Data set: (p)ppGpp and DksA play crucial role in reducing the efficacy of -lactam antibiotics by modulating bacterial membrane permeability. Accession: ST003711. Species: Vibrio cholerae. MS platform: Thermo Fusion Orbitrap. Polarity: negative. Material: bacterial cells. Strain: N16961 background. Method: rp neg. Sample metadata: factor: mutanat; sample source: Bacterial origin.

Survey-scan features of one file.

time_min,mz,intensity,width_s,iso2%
2.44,185.0455,3.4e3,9,-
2.44,158.8466,3.1e3,16,-
2.44,325.9063,3.1e3,14,-
2.47,306.0581,2.4e4,12,-
2.47,177.0404,5.1e3,69,-
2.47,246.9654,4.1e3,16,-
2.47,273.9456,3.5e3,11,-
2.50,275.8799,2.6e4,168,-
2.50,279.0391,1.2e4,12,-
2.50,114.9896,6.5e3,25,-
2.50,307.8960,6.3e3,37,-
2.50,311.0499,5.8e3,9,-
2.50,311.8520,5.2e3,42,-
2.50,196.9438,5.1e3,32,-
2.50,186.9340,4.2e3,21,-
2.50,158.0458,4.1e3,32,-
2.50,177.8447,4.0e3,41,-
2.50,533.1741,4.0e3,18,-
2.50,179.0349,3.3e3,19,-
2.50,164.0352,3.2e3,23,-
2.53,229.8743,3.1e4,181,-
2.53,187.8735,1.3e4,92,-
2.53,165.9291,3.6e3,30,-
2.53,152.9253,3.5e3,16,-
2.53,201.1132,3.4e3,18,-
2.53,150.9468,3.3e3,16,-
2.53,297.8618,3.2e3,23,-
2.56,125.8730,2.2e4,124,-
2.56,197.8898,1.2e4,134,-
2.56,219.8626,9.3e3,46,-
2.56,421.8838,9.1e3,30,-
2.56,416.8470,7.6e3,145,-
2.56,224.9089,7.0e3,44,-
2.56,241.8921,6.0e3,57,-
2.56,199.8869,4.8e3,25,-
2.56,292.8701,3.9e3,23,-
2.56,511.7926,3.9e3,25,-
2.56,104.9278,2.6e3,12,-
2.59,209.8338,2.1e4,101,-
2.59,227.8944,1.8e4,124,-
2.59,150.9827,1.7e4,97,-
2.59,189.8706,8.0e3,96,-
2.59,289.8857,8.0e3,50,-
2.59,213.8732,5.7e3,73,-
2.59,223.9020,5.1e3,60,-
2.59,165.8943,4.9e3,69,-
2.59,556.8163,4.3e3,32,-
2.59,190.0179,4.1e3,7,-
2.59,115.0035,3.0e3,27,-
2.62,420.8414,1.4e4,101,-
2.62,209.9190,1.2e4,74,-
2.62,242.8876,1.2e4,69,-
2.62,161.8497,1.1e4,101,-
2.62,193.0118,1.1e4,14,-
2.62,203.8444,5.2e3,37,-
2.62,182.9546,4.8e3,28,-
2.62,327.8774,4.3e3,34,-
2.62,181.9376,4.0e3,28,-
2.62,183.9131,3.6e3,25,-
2.62,274.8590,3.4e3,25,-
2.62,110.9851,3.0e3,19,-
2.62,248.8872,2.7e3,16,-
2.65,171.0298,3.2e4,16,-
2.65,90.9932,1.7e4,27,-
2.65,90.9949,9.3e3,35,-
2.65,91.2349,7.6e3,65,-
2.65,218.8761,5.8e3,48,-
2.65,142.9750,5.4e3,71,-
2.68,228.9603,2.2e4,250,-
2.68,112.9991,1.7e4,379,-
2.68,256.8933,1.2e4,101,-
2.68,275.9188,1.1e4,92,-
2.68,492.8057,7.1e3,48,-
2.68,295.9054,6.2e3,152,-
2.68,134.9878,5.8e3,122,-
2.68,106.9435,4.5e3,41,-
2.68,257.9190,3.5e3,50,-
2.68,90.9526,3.0e3,21,-
2.68,235.9605,2.7e3,23,-
2.71,275.0100,1.6e4,9,-
2.71,321.0153,8.3e3,7,-
2.71,302.8989,7.6e3,241,-
2.71,207.9761,6.3e3,25,-
2.71,276.0178,5.4e3,9,-
2.71,118.9323,4.3e3,7,-
2.71,446.9060,4.2e3,28,-
2.71,161.9135,3.0e3,21,-
2.71,365.8892,2.8e3,18,-
2.74,375.8781,1.8e4,298,-
2.74,136.8630,9.1e3,48,-
2.74,179.9811,5.4e3,138,-
2.74,91.0546,3.3e3,39,-
2.74,240.9288,3.2e3,37,-
2.74,300.9025,3.1e3,19,-
2.77,163.8973,1.1e4,103,-
2.77,220.1469,7.9e3,57,-
2.77,229.0831,6.0e3,9,-
2.77,76.0119,5.7e3,170,-
2.77,169.0869,3.9e3,46,-
2.77,200.0564,3.7e3,9,-
